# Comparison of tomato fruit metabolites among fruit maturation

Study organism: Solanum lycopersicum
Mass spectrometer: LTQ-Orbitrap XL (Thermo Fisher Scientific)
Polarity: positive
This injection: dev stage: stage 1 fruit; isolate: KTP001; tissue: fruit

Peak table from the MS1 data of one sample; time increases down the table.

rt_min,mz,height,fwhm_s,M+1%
67.76,578.625,3.3e4,18,-
67.79,327.079,5.1e4,31,-
67.82,199.269,5.5e4,21,-
67.89,535.271,4.0e4,12,-
68.02,578.643,3.2e4,12,-
68.08,235.186,5.5e4,25,-
68.12,235.176,6.9e4,27,-
68.12,327.073,4.1e4,10,-
68.21,327.065,3.6e4,12,-
68.25,102.034,3.2e4,12,-
68.31,199.271,5.6e4,18,-
68.31,235.188,3.4e4,54,-
68.31,578.546,3.1e4,21,-
68.44,199.264,3.7e4,12,-
68.51,199.269,6.2e4,19,-
68.60,235.186,6.7e4,39,-
68.60,235.175,6.3e4,6,-
68.63,327.077,4.5e4,16,-
68.70,327.087,4.6e4,19,-
68.73,199.273,4.6e4,10,-
68.89,534.937,4.7e4,23,-
69.02,199.272,4.7e4,6,-
69.12,327.069,3.4e4,8,-
69.19,235.175,7.0e4,97,-
69.25,169.086,7.0e4,549,-
69.25,578.176,3.6e4,12,-
69.41,235.177,7.9e4,27,-
69.41,327.087,5.0e4,16,-
69.41,199.264,3.4e4,20,-
69.45,235.184,9.9e4,14,-
69.48,327.093,5.3e4,6,-
69.54,199.266,6.3e4,18,-
69.54,578.224,3.2e4,14,-
69.54,578.264,3.2e4,10,-
69.58,327.071,4.5e4,10,-
69.58,578.102,3.1e4,12,-
69.61,578.191,3.7e4,10,-
69.77,327.066,4.5e4,16,-
69.80,327.088,3.4e4,27,-
69.87,327.083,5.1e4,14,-
69.87,204.087,4.5e4,761,-
69.87,309.988,3.2e4,49,-
69.90,199.268,5.9e4,82,-
69.93,235.176,8.2e4,33,-
69.97,235.184,9.0e4,23,-
69.97,327.075,3.7e4,29,-
70.19,111.020,4.3e4,92,-
70.23,199.267,5.2e4,10,-
70.26,327.062,5.3e4,33,-
70.32,578.107,3.3e4,25,-
70.45,235.172,3.9e4,16,-
70.45,578.250,3.3e4,25,-
70.48,235.185,9.2e4,25,-
70.48,195.088,7.2e4,47,-
70.48,199.269,5.1e4,14,-
70.61,578.351,3.2e4,6,-
70.65,378.044,3.2e4,37,-
70.68,327.066,5.1e4,14,-
70.68,577.959,3.2e4,12,-
70.68,199.264,3.1e4,21,-
70.74,578.016,3.4e4,10,-
70.81,199.268,5.0e4,8,-
70.91,235.175,7.0e4,20,-
70.94,199.267,4.7e4,23,-
71.00,235.186,4.5e4,20,-
71.07,376.233,3.1e4,49,-
71.13,199.268,5.8e4,18,-
71.13,578.081,4.4e4,25,-
71.17,327.085,4.5e4,29,-
71.27,235.177,6.4e4,8,-
71.27,327.092,3.9e4,20,-
71.30,534.937,4.0e4,27,-
71.39,195.088,7.6e4,135,-
71.39,628.195,7.4e4,18,39
71.39,199.272,6.1e4,21,-
71.39,327.080,5.4e4,6,-
71.39,578.176,3.8e4,14,-
71.46,578.134,3.7e4,16,-
71.49,535.271,3.1e4,51,-
71.52,235.169,4.6e4,8,-
71.52,327.076,3.7e4,14,-
71.52,235.192,3.7e4,39,-
71.59,578.207,3.5e4,19,-
71.62,327.064,5.8e4,8,-
71.85,327.080,5.1e4,23,-
71.85,578.327,3.7e4,25,-
71.85,235.189,3.2e4,14,-
71.95,199.270,5.1e4,55,-
72.01,540.947,4.2e4,12,-
72.18,235.184,8.1e4,51,-
72.18,578.505,3.3e4,23,-
72.37,199.270,5.9e4,21,-
72.40,147.031,8.5e4,2417,-
72.50,235.175,7.5e4,17,-
72.53,327.107,4.3e4,39,-
72.53,578.276,3.3e4,17,-
72.63,235.176,8.6e4,10,-
72.63,327.096,4.1e4,21,-
72.66,327.115,3.9e4,35,-
72.66,714.551,3.8e4,18,43
72.76,534.937,4.3e4,18,-
72.86,199.269,4.7e4,10,-
72.99,199.271,5.5e4,39,-
73.02,235.186,6.6e4,78,23
73.05,235.175,7.2e4,57,-
73.05,378.043,3.1e4,31,-
73.15,327.116,5.0e4,16,-
73.18,327.107,4.3e4,16,-
73.21,199.272,6.4e4,20,-
73.21,327.121,4.8e4,8,-
73.21,578.114,3.3e4,8,-
73.28,327.102,3.9e4,12,-
73.28,578.142,3.3e4,18,-
73.38,149.023,8.3e4,29,-
73.38,199.275,4.7e4,12,-
73.41,235.176,7.8e4,27,-
73.44,279.159,4.6e4,43,-
73.48,261.148,4.1e4,20,-
73.51,327.082,4.6e4,12,-
73.51,577.965,3.4e4,10,-
73.54,235.184,1.1e5,27,-
73.57,195.088,5.8e4,163,-
73.57,578.130,3.3e4,10,-
73.61,199.270,5.0e4,10,-
73.61,376.045,3.3e4,12,-
73.67,327.076,4.7e4,12,-
73.73,540.947,4.8e4,19,-
73.83,199.274,4.8e4,15,-
73.89,199.268,6.0e4,11,-
73.95,378.043,3.3e4,40,-
73.98,535.271,3.5e4,12,-
74.07,235.186,7.9e4,19,-
74.07,321.315,7.3e4,20,23
74.07,303.305,3.5e4,17,-
74.12,199.273,5.5e4,8,-
74.12,327.079,4.2e4,8,-
74.15,340.348,9.9e4,20,-
74.15,578.012,3.2e4,8,-
74.18,235.176,1.1e5,24,-
74.18,235.184,1.1e5,39,14
74.18,338.335,5.7e4,17,-
74.18,338.350,5.4e4,17,-
74.20,235.171,3.3e4,14,-
74.20,577.954,3.1e4,8,-
74.23,199.279,3.6e4,7,-
74.29,199.276,4.7e4,21,-
74.29,327.086,3.9e4,29,-
74.45,327.091,3.3e4,12,-
74.54,199.280,5.4e4,8,-
74.61,199.277,5.0e4,33,-
74.64,327.104,3.5e4,10,-
74.67,235.187,5.5e4,23,-
74.67,199.275,4.1e4,8,-
75.00,327.090,4.1e4,23,-
75.10,235.172,3.5e4,35,-
75.10,327.109,3.5e4,12,-
75.16,327.102,3.1e4,12,-
75.26,235.169,3.6e4,23,-
75.33,327.086,3.5e4,37,-
75.42,199.278,4.6e4,17,-
75.48,235.177,9.8e4,10,-
75.65,376.045,3.8e4,27,-
75.65,327.097,3.2e4,11,-
75.71,199.279,4.6e4,17,-
75.71,327.103,3.2e4,15,-
75.77,784.576,1.0e5,67,-
75.99,540.947,4.8e4,33,-
75.99,545.944,4.0e4,8,-
76.19,199.281,4.9e4,10,-
76.19,327.088,3.5e4,19,-
76.35,235.176,6.4e4,27,-
76.41,199.282,7.3e4,16,-
76.48,195.088,4.9e4,63,-
76.48,578.069,3.3e4,6,-
76.51,327.080,4.7e4,14,-
76.54,702.214,9.0e4,18,49
76.54,327.071,3.3e4,10,-
76.61,613.483,3.9e4,18,-
76.64,792.562,5.9e4,18,59
76.68,199.285,4.9e4,12,-
76.71,235.184,7.7e4,106,-
76.74,757.557,1.3e5,84,-
76.81,199.287,6.3e4,10,-
76.84,327.091,3.9e4,22,-
76.84,758.560,3.3e4,55,-
76.94,235.176,4.8e4,18,-
76.94,568.427,3.5e4,20,-
77.17,761.589,1.4e5,161,-
77.20,235.175,4.2e4,29,-
77.23,199.288,3.8e4,16,-
77.33,762.592,3.7e4,141,-
77.37,199.290,5.5e4,18,-
77.37,195.088,4.9e4,141,-
77.40,578.023,3.5e4,12,-
77.49,199.291,4.7e4,10,-
77.49,327.085,3.4e4,10,-
77.59,235.176,6.4e4,29,-
77.59,534.937,4.1e4,21,-
77.76,199.292,4.9e4,20,-
77.76,327.078,4.0e4,10,-
